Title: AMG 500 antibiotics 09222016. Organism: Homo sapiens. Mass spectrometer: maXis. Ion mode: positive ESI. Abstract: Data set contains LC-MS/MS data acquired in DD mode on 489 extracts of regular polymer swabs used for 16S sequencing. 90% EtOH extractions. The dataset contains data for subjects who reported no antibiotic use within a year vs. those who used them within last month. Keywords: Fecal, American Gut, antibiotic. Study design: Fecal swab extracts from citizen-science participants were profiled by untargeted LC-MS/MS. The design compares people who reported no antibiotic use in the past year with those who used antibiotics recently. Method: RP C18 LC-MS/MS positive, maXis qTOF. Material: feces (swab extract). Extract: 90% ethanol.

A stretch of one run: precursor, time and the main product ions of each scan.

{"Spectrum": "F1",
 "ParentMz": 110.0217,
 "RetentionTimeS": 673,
 "mass": [86.007, 87.007, 95.131, 96.011, 99.015, 99.950, 106.015],
 "h": [234, 997, 102, 999, 168, 45, 94]}

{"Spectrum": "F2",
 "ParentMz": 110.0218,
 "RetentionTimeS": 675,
 "mass": [78.001, 86.006, 87.005, 95.990, 96.011, 97.010, 98.016, 98.133, 98.964, 99.015],
 "h": [56, 63, 731, 64, 999, 66, 45, 48, 66, 67]}

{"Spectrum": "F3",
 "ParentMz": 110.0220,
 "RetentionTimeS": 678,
 "mass": [77.999, 86.009, 87.007, 90.905, 95.014, 96.011, 99.016, 100.017, 104.017, 105.015],
 "h": [95, 57, 534, 51, 99, 999, 82, 93, 90, 426]}

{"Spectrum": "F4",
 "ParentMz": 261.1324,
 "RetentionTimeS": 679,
 "mass": [113.969, 139.028, 143.076, 144.982, 168.925, 211.942, 226.923, 249.914, 259.116, 261.130],
 "h": [83, 103, 81, 71, 86, 86, 98, 71, 146, 999]}

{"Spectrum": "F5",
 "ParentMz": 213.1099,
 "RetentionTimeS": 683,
 "mass": [89.060, 126.927, 131.929, 149.933, 213.110],
 "h": [103, 111, 103, 107, 999]}

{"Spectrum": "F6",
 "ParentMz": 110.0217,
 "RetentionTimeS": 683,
 "mass": [86.008, 87.006, 90.950, 95.015, 96.012, 96.988, 98.017, 99.011, 99.952, 101.020],
 "h": [637, 756, 257, 376, 999, 174, 293, 170, 156, 215]}

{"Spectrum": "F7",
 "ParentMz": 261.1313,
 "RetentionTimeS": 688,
 "mass": [79.059, 85.106, 97.104, 137.097, 201.115, 208.878, 254.846, 259.191, 261.134],
 "h": [161, 180, 175, 161, 83, 120, 221, 198, 999]}

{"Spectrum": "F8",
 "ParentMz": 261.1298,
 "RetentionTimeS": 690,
 "mass": [85.102, 98.107, 116.994, 134.095, 164.918, 236.877, 244.165, 245.026, 259.120, 261.132],
 "h": [94, 81, 102, 105, 61, 65, 74, 65, 74, 999]}

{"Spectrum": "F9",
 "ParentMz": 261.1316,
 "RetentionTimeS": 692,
 "mass": [109.100, 118.076, 120.132, 174.054, 256.956, 261.131],
 "h": [71, 126, 50, 101, 93, 999]}

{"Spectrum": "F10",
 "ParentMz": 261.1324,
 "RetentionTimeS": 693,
 "mass": [86.106, 134.098, 183.126, 209.881, 261.130],
 "h": [112, 93, 102, 61, 999]}

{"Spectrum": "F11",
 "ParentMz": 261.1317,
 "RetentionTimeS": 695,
 "mass": [84.081, 175.061, 192.892, 237.915, 243.210, 244.171, 245.203, 261.133],
 "h": [115, 95, 102, 67, 115, 204, 83, 999]}

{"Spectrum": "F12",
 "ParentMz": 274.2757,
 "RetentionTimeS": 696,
 "mass": [88.062, 142.073, 144.077, 145.961, 159.129, 202.968, 255.186, 274.273],
 "h": [78, 105, 123, 100, 233, 128, 128, 999]}

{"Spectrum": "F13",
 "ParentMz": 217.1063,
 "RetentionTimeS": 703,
 "mass": [88.078, 217.107],
 "h": [40, 999]}

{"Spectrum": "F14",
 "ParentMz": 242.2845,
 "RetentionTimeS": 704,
 "mass": [95.019, 133.040, 195.099, 219.195, 237.899, 242.284],
 "h": [38, 86, 106, 113, 82, 999]}

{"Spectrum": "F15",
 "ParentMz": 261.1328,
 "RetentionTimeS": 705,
 "mass": [147.063, 173.891, 184.101, 185.088, 207.116, 209.888, 214.168, 231.254, 259.117, 261.130],
 "h": [82, 51, 74, 80, 118, 51, 51, 70, 120, 999]}

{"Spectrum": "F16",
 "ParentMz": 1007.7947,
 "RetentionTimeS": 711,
 "mass": [283.264, 284.267, 311.296, 312.298, 313.303],
 "h": [999, 131, 897, 189, 24]}

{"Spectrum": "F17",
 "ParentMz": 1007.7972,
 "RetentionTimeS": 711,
 "mass": [283.265, 284.268, 285.271, 311.295, 312.299],
 "h": [999, 123, 30, 783, 177]}

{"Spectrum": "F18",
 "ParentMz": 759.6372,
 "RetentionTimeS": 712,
 "mass": [87.048, 95.087, 184.075, 255.233, 283.264, 284.269, 311.296, 312.295],
 "h": [20, 21, 134, 216, 999, 104, 236, 66]}

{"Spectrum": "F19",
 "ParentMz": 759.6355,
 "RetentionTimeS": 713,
 "mass": [184.074, 255.233, 256.240, 283.264, 284.267, 311.295, 312.301],
 "h": [107, 197, 35, 999, 179, 191, 42]}

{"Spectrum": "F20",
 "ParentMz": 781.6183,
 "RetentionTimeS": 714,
 "mass": [184.074, 255.233, 283.263, 284.267, 309.289, 311.298, 777.662, 778.653, 779.672, 781.617],
 "h": [24, 9, 44, 31, 7, 11, 11, 12, 10, 999]}

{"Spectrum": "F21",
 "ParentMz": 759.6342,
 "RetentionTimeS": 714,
 "mass": [184.075, 255.232, 256.232, 283.264, 284.269, 285.273, 311.294, 312.300],
 "h": [150, 166, 22, 999, 126, 22, 260, 74]}

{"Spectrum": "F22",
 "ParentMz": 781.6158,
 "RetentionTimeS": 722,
 "mass": [184.075, 255.233, 256.237, 283.266, 284.266, 285.273, 311.297, 760.643, 778.696, 781.617],
 "h": [39, 6, 7, 40, 33, 6, 11, 6, 6, 999]}

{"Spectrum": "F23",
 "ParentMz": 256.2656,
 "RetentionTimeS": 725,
 "mass": [88.081, 111.078, 121.097, 130.120, 186.105, 223.098, 256.264],
 "h": [79, 69, 57, 43, 47, 37, 999]}

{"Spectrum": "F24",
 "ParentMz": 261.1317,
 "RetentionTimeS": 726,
 "mass": [147.067, 175.141, 228.870, 230.150, 231.251, 259.277, 261.130],
 "h": [143, 106, 131, 76, 91, 70, 999]}

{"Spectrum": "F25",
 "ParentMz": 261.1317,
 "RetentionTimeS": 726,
 "mass": [83.050, 119.087, 228.919, 234.910, 236.867, 261.129],
 "h": [66, 55, 38, 53, 53, 999]}

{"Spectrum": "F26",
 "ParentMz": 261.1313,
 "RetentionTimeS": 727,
 "mass": [236.876, 259.112, 261.130],
 "h": [47, 63, 999]}

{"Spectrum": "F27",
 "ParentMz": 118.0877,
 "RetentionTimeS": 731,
 "mass": [117.076, 118.036, 118.087],
 "h": [102, 128, 999]}

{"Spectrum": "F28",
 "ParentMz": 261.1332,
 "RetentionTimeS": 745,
 "mass": [99.054, 145.051, 149.135, 192.912, 207.876, 210.886, 249.906, 261.133],
 "h": [85, 80, 53, 68, 57, 55, 49, 999]}

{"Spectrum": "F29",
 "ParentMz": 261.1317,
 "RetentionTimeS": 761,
 "mass": [102.092, 159.061, 207.855, 208.877, 216.006, 237.964, 261.131],
 "h": [87, 34, 105, 112, 84, 34, 999]}

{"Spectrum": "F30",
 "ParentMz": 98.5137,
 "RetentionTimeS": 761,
 "mass": [86.007, 87.005, 95.012, 96.010],
 "h": [100, 286, 158, 999]}

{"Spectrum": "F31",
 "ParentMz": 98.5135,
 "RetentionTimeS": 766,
 "mass": [78.002, 87.006, 88.005, 90.945, 91.011, 96.010, 97.012],
 "h": [115, 829, 97, 94, 121, 999, 469]}

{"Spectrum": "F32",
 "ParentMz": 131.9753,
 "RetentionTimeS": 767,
 "mass": [88.006, 90.948, 97.030, 100.018, 106.018, 108.913, 114.023, 116.974, 120.032, 126.969],
 "h": [856, 999, 559, 464, 440, 309, 428, 404, 690, 357]}

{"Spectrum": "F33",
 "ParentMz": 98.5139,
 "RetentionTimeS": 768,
 "mass": [86.008, 87.006, 88.005, 89.127, 95.015, 96.011, 97.010],
 "h": [92, 387, 105, 122, 39, 999, 173]}

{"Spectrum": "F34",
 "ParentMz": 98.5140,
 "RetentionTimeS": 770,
 "mass": [86.009, 87.006, 88.005, 93.012, 93.087, 95.012, 96.011, 97.012],
 "h": [204, 999, 158, 94, 23, 60, 879, 317]}

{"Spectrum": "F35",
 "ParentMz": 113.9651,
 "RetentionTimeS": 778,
 "mass": [89.950, 90.912, 90.949, 100.943, 108.960, 113.964],
 "h": [75, 102, 999, 289, 620, 996]}

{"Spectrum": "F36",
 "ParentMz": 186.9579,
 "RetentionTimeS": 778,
 "mass": [90.950, 117.981, 118.943, 135.944, 136.956, 145.931, 153.960, 159.971, 163.942, 181.954],
 "h": [430, 324, 476, 555, 606, 412, 375, 393, 578, 999]}

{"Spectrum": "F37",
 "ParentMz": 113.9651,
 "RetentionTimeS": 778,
 "mass": [90.950, 99.001, 99.117, 100.947, 108.011, 108.960, 113.965],
 "h": [999, 70, 99, 143, 195, 780, 827]}
